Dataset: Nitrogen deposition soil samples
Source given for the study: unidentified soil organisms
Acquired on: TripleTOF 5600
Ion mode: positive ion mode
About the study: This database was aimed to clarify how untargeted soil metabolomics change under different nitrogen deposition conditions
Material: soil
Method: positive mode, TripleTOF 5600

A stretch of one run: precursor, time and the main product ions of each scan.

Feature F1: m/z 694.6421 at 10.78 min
100.111, 4
109.065, 4
383.396, 16
384.413, 5
409.419, 9
410.410, 8
410.429, 10
413.376, 100
423.310, 4
658.607, 3
676.623, 13
676.680, 72
676.725, 5

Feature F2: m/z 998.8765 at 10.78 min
384.316, 7
401.342, 5
663.564, 9
665.596, 37
665.633, 6
681.570, 10
681.609, 34
963.870, 8
981.798, 5
981.810, 4
981.843, 100
981.905, 23

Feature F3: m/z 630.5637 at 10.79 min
45.041, 4
73.069, 5
85.104, 4
89.062, 4
99.116, 8
133.083, 16
171.100, 5
177.115, 31
281.244, 100
282.281, 3
295.258, 20
313.271, 3
425.387, 4
425.407, 16
577.503, 5
595.476, 36
595.504, 19
612.458, 5
612.497, 5
613.444, 19

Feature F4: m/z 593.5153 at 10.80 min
105.068, 4
319.274, 6
334.227, 16
349.277, 8
352.255, 24
529.487, 11
529.523, 15
539.485, 6
557.503, 52
557.552, 5
575.507, 75
575.546, 8
576.438, 8
593.524, 100

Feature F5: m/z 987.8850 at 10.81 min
355.296, 6
384.324, 51
401.352, 54
402.351, 5
665.591, 100
666.588, 4
667.595, 6
667.625, 5
668.600, 11
669.608, 9
683.599, 5
947.847, 5
965.876, 6
983.870, 16

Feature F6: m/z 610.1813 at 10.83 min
73.049, 10
147.066, 8
221.084, 27
266.999, 31
281.051, 28
326.965, 6
355.069, 100
371.100, 3
400.984, 15
415.035, 8
489.051, 4
610.180, 56

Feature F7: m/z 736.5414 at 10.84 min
73.067, 3
74.099, 51
495.258, 3
551.331, 9
607.393, 6
607.424, 3
663.444, 14
736.543, 100

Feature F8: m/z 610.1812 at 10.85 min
73.049, 11
147.066, 9
221.084, 27
266.998, 33
281.049, 29
326.964, 6
355.067, 100
400.982, 16
415.032, 8
489.053, 3
610.179, 49

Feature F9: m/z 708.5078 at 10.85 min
383.144, 4
439.204, 13
495.264, 54
551.326, 54
607.388, 61
663.450, 100
685.430, 24
708.509, 47

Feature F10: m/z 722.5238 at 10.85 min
60.083, 8
383.144, 6
439.197, 17
495.264, 49
551.327, 47
607.394, 39
663.450, 95
663.517, 3
722.522, 100

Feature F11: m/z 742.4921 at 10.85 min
80.052, 100
439.203, 7
495.265, 28
551.326, 30
607.388, 35
663.451, 69
742.491, 66

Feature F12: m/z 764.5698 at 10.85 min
80.052, 7
102.091, 4
102.129, 100
383.147, 3
439.196, 16
495.262, 40
551.303, 6
551.330, 17
575.493, 3
607.377, 16
607.403, 10
663.448, 40
664.458, 3
764.567, 51
